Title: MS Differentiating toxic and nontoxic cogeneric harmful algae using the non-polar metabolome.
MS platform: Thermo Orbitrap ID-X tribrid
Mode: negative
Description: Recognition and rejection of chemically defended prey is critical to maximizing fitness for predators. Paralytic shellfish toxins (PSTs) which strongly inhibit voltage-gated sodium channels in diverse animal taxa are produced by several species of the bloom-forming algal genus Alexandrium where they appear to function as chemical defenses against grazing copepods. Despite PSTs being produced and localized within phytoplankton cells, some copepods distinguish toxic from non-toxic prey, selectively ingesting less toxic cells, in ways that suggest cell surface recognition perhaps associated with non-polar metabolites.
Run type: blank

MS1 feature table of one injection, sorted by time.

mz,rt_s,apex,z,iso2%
295.001,618,5.8e4,-,-
609.017,619,4.0e4,-,-
649.010,619,4.6e4,-,-
679.019,619,4.1e4,-,-
978.762,619,4.1e4,-,-
811.058,619,4.0e4,-,-
613.029,620,4.6e4,-,-
615.027,620,4.4e4,-,-
843.064,620,4.0e4,-,-
286.993,621,5.0e4,-,-
829.048,621,4.1e4,-,-
420.992,621,4.4e4,-,-
777.036,621,4.2e4,-,-
672.859,621,4.1e4,-,-
240.929,621,4.1e4,-,-
1765.952,622,5.0e4,-,-
611.013,622,4.5e4,-,-
879.045,622,4.1e4,-,-
257.052,623,5.2e4,-,-
262.995,623,5.0e4,-,-
280.986,623,4.4e4,-,-
356.998,623,6.3e4,-,-
401.005,623,4.9e4,-,-
193.087,623,4.8e4,-,-
1566.967,623,4.6e4,-,-
513.036,623,4.4e4,-,-
379.019,623,4.4e4,-,-
306.999,623,4.2e4,-,-
529.031,624,4.5e4,-,-
469.914,624,5.2e4,-,-
431.032,624,4.2e4,-,-
847.039,624,4.1e4,-,-
799.821,624,4.1e4,-,-
517.011,625,5.1e4,-,-
677.042,625,5.0e4,-,-
480.993,625,4.7e4,-,-
761.061,625,4.3e4,-,-
339.007,625,4.2e4,-,-
265.011,625,4.0e4,-,-
570.836,626,7.8e4,-,-
